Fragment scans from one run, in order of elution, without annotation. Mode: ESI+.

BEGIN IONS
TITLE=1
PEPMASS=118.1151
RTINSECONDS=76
116.993 41
117.951 41
118.088 100
END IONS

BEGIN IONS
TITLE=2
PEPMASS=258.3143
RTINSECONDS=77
113.058 64
161.933 89
167.021 76
173.158 91
199.188 100
217.960 56
256.273 73
END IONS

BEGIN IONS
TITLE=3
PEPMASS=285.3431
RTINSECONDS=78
103.077 65
111.112 58
119.016 77
125.094 53
129.098 56
135.119 73
170.046 59
209.055 74
229.220 68
243.231 100
244.993 61
263.032 59
265.156 62
265.263 65
END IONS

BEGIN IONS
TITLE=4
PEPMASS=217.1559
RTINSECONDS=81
129.988 59
130.988 61
131.973 72
171.945 82
173.095 85
174.943 57
174.990 100
183.094 90
186.113 89
194.943 89
195.794 77
196.019 75
199.183 62
215.079 77
END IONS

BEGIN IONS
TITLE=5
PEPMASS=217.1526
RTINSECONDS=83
126.952 70
136.117 52
149.182 100
171.992 51
172.114 40
174.157 75
177.873 58
193.003 69
199.096 66
200.178 64
207.920 69
END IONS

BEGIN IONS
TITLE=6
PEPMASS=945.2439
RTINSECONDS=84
408.917 76
543.962 73
664.040 98
681.271 69
729.082 94
772.613 55
790.687 37
790.849 82
807.283 84
811.603 76
836.437 100
841.676 88
858.354 80
866.640 43
END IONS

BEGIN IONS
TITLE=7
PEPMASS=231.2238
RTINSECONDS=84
82.968 39
128.952 100
143.965 32
154.065 52
159.974 38
160.942 45
164.983 49
188.972 48
198.128 55
202.136 38
206.133 14
207.132 38
END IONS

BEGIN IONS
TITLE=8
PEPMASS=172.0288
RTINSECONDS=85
111.009 76
112.003 79
150.019 93
156.109 100
170.056 71
END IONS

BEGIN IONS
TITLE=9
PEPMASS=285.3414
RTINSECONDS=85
109.103 59
123.935 49
139.112 52
149.015 57
172.141 59
177.163 62
193.996 100
210.932 56
219.195 51
224.953 55
225.108 51
244.965 63
265.269 52
283.145 49
END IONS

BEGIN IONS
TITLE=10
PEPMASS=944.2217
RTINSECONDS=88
255.128 100
291.234 76
404.983 73
617.885 73
628.749 80
640.785 67
712.496 71
743.672 59
769.199 55
789.670 57
801.866 69
813.958 73
822.678 57
873.425 65
END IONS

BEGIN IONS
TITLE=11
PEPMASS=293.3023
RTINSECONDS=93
115.064 33
123.045 74
139.037 29
147.044 10
159.207 36
160.133 100
179.011 26
209.953 28
250.972 21
273.219 23
END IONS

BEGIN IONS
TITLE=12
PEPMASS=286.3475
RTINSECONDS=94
99.066 52
113.073 48
130.997 100
136.941 51
145.022 65
146.117 63
147.960 57
149.058 61
226.020 61
228.919 53
244.947 32
247.141 67
269.264 73
276.266 43
END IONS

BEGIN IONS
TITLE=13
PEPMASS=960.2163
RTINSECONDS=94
503.190 100
548.086 54
602.041 53
651.573 81
659.163 49
738.871 54
804.685 53
820.915 75
832.816 68
864.515 68
864.814 47
866.336 88
874.036 51
957.894 54
END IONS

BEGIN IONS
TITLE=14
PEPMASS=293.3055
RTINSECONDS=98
139.040 27
158.122 31
160.132 100
161.129 26
165.054 26
165.075 26
207.066 32
234.022 34
234.175 34
255.267 30
273.221 48
291.084 44
291.124 30
291.224 47
END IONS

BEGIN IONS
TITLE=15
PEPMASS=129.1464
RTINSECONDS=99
98.508 96
105.515 100
END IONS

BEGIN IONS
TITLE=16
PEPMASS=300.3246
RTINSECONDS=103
107.965 39
164.993 44
194.085 59
229.033 37
239.079 50
239.232 100
243.877 48
254.159 52
257.247 48
258.257 54
259.004 38
261.112 56
267.901 48
278.042 38
END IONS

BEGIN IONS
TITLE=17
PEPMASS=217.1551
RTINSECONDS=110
117.068 47
144.084 100
172.967 42
172.995 47
175.022 17
178.920 40
183.099 33
184.099 37
186.926 31
187.923 12
202.004 22
203.800 27
215.149 18
215.175 23
END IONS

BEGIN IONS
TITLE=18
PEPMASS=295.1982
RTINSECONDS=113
89.083 15
142.125 21
160.131 18
199.152 13
204.036 13
211.950 15
222.065 14
237.003 19
247.047 13
252.968 13
255.271 16
279.228 13
293.114 12
293.243 100
END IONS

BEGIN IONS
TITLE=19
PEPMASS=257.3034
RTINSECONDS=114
96.864 82
117.092 72
134.962 78
148.154 72
181.048 87
181.179 78
195.916 75
197.155 67
207.132 65
212.136 65
213.922 67
238.119 100
255.041 72
255.112 82
END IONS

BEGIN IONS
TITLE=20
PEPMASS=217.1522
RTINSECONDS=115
115.054 75
122.892 78
127.053 100
144.077 71
156.941 56
168.924 76
174.985 60
181.035 20
193.000 75
201.103 22
213.151 64
214.927 98
215.093 85
215.140 84
END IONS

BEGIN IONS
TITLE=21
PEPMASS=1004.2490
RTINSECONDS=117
360.921 27
824.991 20
826.947 20
829.444 24
829.971 25
869.889 25
878.478 20
880.750 20
894.860 28
943.990 100
944.048 28
944.987 40
945.967 22
946.487 23
END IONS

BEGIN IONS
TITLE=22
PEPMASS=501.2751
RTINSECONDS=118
188.977 75
283.148 96
306.899 69
319.007 58
320.185 73
321.240 65
401.001 79
403.999 94
419.054 96
444.055 96
444.235 63
462.336 56
471.118 71
498.208 100
END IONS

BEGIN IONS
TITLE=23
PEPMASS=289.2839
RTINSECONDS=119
119.049 24
123.042 46
139.036 100
143.050 20
160.140 27
165.065 24
185.054 21
197.972 32
223.101 25
243.017 30
251.130 27
255.093 22
260.078 21
273.111 21
END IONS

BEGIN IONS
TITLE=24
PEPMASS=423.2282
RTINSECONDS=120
123.043 60
136.048 33
139.043 36
148.047 33
193.914 30
225.129 31
244.063 28
280.273 30
291.082 100
292.097 36
311.107 35
375.218 32
384.940 35
403.112 42
END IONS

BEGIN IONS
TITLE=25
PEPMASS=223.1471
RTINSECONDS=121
91.987 80
107.943 75
113.855 82
125.020 84
136.085 80
171.119 100
173.118 88
178.873 80
181.091 79
182.981 80
183.964 82
203.063 84
211.053 100
221.167 93
END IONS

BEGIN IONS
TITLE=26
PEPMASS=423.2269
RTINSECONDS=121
123.046 20
131.001 16
139.035 16
165.052 17
179.062 25
246.963 17
270.042 18
291.084 100
338.183 18
355.419 20
358.211 21
380.868 21
393.225 17
421.322 30
END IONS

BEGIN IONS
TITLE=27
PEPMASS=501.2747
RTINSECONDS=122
117.073 87
185.086 65
191.098 67
197.997 100
258.949 76
278.902 52
299.141 80
371.206 54
402.213 65
406.109 61
414.934 65
421.073 67
447.815 70
468.991 74
END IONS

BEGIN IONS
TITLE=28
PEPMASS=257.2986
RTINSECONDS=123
100.037 65
125.014 92
153.086 14
169.092 78
181.053 100
211.137 86
213.044 92
219.110 78
221.043 75
232.012 71
240.153 41
255.159 69
255.229 69
END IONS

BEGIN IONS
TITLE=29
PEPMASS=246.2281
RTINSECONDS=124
139.040 72
183.134 100
184.094 41
187.095 33
210.929 56
226.229 78
244.219 63
END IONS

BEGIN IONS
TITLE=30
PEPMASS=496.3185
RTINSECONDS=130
139.038 77
153.056 51
154.095 54
182.892 55
185.077 100
185.097 51
186.082 43
266.022 47
281.098 52
317.130 42
351.100 55
365.019 42
375.077 43
384.960 48
END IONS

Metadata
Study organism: Homo sapiens
Mass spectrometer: maXis
Dataset: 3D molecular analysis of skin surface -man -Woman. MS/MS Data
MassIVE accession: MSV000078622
